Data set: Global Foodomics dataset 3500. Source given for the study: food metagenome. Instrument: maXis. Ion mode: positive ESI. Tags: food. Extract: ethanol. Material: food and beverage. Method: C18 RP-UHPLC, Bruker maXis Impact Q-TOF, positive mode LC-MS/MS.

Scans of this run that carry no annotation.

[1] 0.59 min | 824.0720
203.053 999
204.055 95
205.069 114
644.010 337
645.012 51

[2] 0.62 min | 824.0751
203.053 999
204.058 103
205.069 126
644.012 429
645.006 44

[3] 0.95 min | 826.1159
188.072 235
203.052 689
204.056 60
205.070 74
205.097 149
622.029 999
623.031 178
624.033 43
644.007 261
645.013 48

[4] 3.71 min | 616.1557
331.099 558
393.967 588
453.173 999
454.178 390
475.991 336
477.990 600
540.006 793
558.010 411

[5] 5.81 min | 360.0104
151.038 56
329.030 159
343.046 125
344.053 999
345.058 208

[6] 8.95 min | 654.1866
494.151 80
496.155 48
520.134 63
522.145 75
594.168 999
595.172 381
596.168 463
597.167 91
654.180 70

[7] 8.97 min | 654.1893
494.158 95
496.139 56
520.130 92
523.151 43
594.170 999
595.174 442
596.168 386
597.172 125

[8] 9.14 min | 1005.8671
381.298 166
382.302 59
647.559 999
648.563 391
649.567 91

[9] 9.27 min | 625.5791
393.969 41
477.990 53
540.006 161
558.017 54
622.029 999
623.032 390
624.035 69

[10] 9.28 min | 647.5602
341.305 73
647.560 999

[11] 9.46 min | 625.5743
341.307 52
393.972 44
477.988 70
540.007 163
558.016 48
622.029 999
623.032 366
624.034 61

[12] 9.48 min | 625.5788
341.305 49
477.990 61
540.005 145
558.017 51
622.029 999
623.032 367
624.035 75

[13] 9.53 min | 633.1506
223.066 112
224.067 71
285.007 69
299.063 78
300.065 92
355.066 87
356.071 97
357.071 216
358.068 92
633.150 999

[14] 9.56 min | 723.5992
723.601 999

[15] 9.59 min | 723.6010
723.601 999

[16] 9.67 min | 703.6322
184.073 515
355.298 111
384.329 648
385.329 345
401.351 373
402.355 159
647.558 176
665.600 200
682.598 144
703.631 999

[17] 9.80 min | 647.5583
341.305 59
342.310 33
363.293 41
647.558 999

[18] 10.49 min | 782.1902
184.072 418
299.063 35
301.059 34
355.069 42
356.070 62
357.066 59
358.064 45
359.071 38
778.541 38
782.188 999

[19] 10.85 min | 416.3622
123.080 56
150.067 176
151.049 55
151.075 999
152.079 150
163.078 62
163.112 57
177.089 95
191.107 154
416.368 155

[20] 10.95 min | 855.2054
223.064 83
299.066 69
355.071 229
356.073 210
357.067 157
359.023 78
360.030 80
371.102 87
373.097 58
855.206 999

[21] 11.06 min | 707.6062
705.585 14
707.607 999

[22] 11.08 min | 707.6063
203.052 11
705.593 29
707.606 999

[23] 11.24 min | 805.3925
301.213 48
637.414 65
637.481 999
638.484 431
639.483 147
803.508 45
803.569 129

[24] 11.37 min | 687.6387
685.435 674
685.632 68
687.634 999

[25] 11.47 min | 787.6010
187.037 999
188.038 140
623.561 95
624.556 46
785.550 109
786.048 98
787.600 519

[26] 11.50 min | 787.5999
187.037 999
188.039 77
205.049 54
623.552 89
624.562 49
785.547 101
786.047 41
787.601 565

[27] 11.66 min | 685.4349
683.426 44
685.436 999

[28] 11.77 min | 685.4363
685.436 999

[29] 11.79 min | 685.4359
685.436 999

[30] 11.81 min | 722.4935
495.267 85
551.329 114
552.334 41
607.392 117
608.395 50
663.455 73
685.436 999
686.441 237

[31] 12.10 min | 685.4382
615.496 456
616.500 152
617.509 40
685.437 999

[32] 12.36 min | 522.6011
267.125 51
522.596 999

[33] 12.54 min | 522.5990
381.331 54
522.599 999

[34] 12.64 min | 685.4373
383.314 30
685.437 999

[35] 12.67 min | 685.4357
683.441 25
685.437 999

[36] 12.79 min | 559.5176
296.153 58
559.517 999
